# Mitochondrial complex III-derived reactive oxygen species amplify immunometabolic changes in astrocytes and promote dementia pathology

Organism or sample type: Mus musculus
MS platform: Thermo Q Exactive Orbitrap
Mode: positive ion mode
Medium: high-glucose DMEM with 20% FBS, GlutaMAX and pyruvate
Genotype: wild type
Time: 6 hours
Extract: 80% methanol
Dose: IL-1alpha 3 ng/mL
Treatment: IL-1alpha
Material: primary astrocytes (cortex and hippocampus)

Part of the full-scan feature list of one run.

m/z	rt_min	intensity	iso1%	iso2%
197.000	0.05	6.1e4	-	-
217.119	0.47	3.8e5	-	-
219.098	0.47	3.1e5	-	-
220.119	0.47	2.2e5	-	-
178.108	0.47	2.0e5	-	-
208.119	0.47	1.9e5	-	-
166.108	0.47	1.7e5	-	-
206.103	0.47	1.7e5	-	-
194.103	0.47	1.6e5	-	-
192.124	0.47	1.6e5	-	-
209.103	0.47	1.3e5	-	-
203.103	0.47	1.1e5	-	-
211.119	0.47	1.0e5	-	-
234.134	0.47	1.0e5	-	-
222.135	0.47	1.0e5	-	-
229.119	0.47	9.7e4	-	-
233.114	0.47	9.7e4	-	-
247.130	0.47	9.7e4	-	-
259.130	0.47	9.6e4	-	-
182.103	0.47	8.0e4	-	-
231.135	0.47	7.9e4	-	-
235.130	0.47	7.8e4	-	-
196.119	0.47	7.5e4	-	-
245.114	0.47	7.4e4	-	-
243.135	0.47	7.3e4	-	-
224.114	0.47	7.1e4	-	-
221.114	0.47	6.9e4	-	-
238.129	0.47	6.9e4	-	-
250.129	0.47	6.8e4	-	-
152.093	0.47	6.2e4	-	-
185.103	0.47	6.0e4	-	-
286.140	0.47	5.5e4	-	-
157.108	0.47	4.0e4	-	-
261.145	0.49	6.5e4	-	-
273.145	0.49	6.4e4	-	-
270.145	0.49	5.9e4	-	-
275.124	0.49	4.2e4	-	-
174.077	0.54	7.5e4	-	-
205.119	0.54	7.2e4	-	-
152.118	0.54	6.6e4	-	-
248.114	0.54	6.1e4	-	-
263.125	0.54	4.9e4	-	-
217.108	0.54	4.8e4	-	-
201.113	0.54	4.6e4	-	-
237.134	0.54	4.5e4	-	-
221.139	0.54	4.4e4	-	-
245.150	0.54	4.4e4	-	-
264.145	0.54	4.3e4	-	-
248.150	0.54	4.0e4	-	-
200.093	0.54	4.0e4	-	-
257.150	0.54	3.7e4	-	-
101.034	0.56	4.0e4	-	-
238.027	0.63	5.0e4	-	-
135.079	0.67	4.9e4	-	-
197.000	0.71	1.7e5	-	-
104.107	0.78	1.7e5	-	-
146.117	0.78	4.3e4	-	-
126.102	0.87	2.7e5	-	-
128.118	0.87	1.9e5	-	-
85.039	0.87	1.0e5	-	-
99.074	0.87	6.8e4	-	-
149.082	0.89	4.1e5	-	-
99.055	0.89	4.0e5	-	-
153.113	0.89	1.8e5	-	-
111.066	0.91	4.7e4	-	-
136.087	0.95	4.3e5	-	-
151.098	0.95	4.2e5	7	-
219.098	0.95	4.1e5	-	-
154.097	0.95	3.9e5	6	-
163.097	0.95	3.4e5	7	-
152.082	0.95	3.1e5	-	-
175.097	0.95	2.8e5	-	-
127.086	0.95	2.7e5	-	-
220.119	0.95	2.6e5	-	-
193.108	0.95	2.6e5	-	-
167.092	0.95	2.6e5	-	-
138.066	0.95	2.3e5	-	-
123.066	0.95	2.2e5	-	-
178.108	0.95	2.1e5	-	-
138.102	0.95	2.1e5	-	-
190.108	0.95	2.1e5	-	-
150.102	0.95	2.0e5	-	-
164.093	0.95	2.0e5	-	-
202.108	0.95	2.0e5	-	-
206.103	0.95	2.0e5	-	-
208.119	0.95	1.9e5	-	-
194.103	0.95	1.9e5	-	-
169.108	0.95	1.8e5	-	-
165.077	0.95	1.8e5	-	-
192.124	0.95	1.8e5	-	-
176.093	0.95	1.7e5	-	-
166.108	0.95	1.7e5	-	-
148.087	0.95	1.6e5	-	-
191.092	0.95	1.5e5	-	-
232.119	0.95	1.5e5	-	-
142.097	0.95	1.4e5	-	-
209.103	0.95	1.4e5	-	-
182.092	0.95	1.4e5	-	-
134.071	0.95	1.4e5	-	-
205.108	0.95	1.3e5	-	-
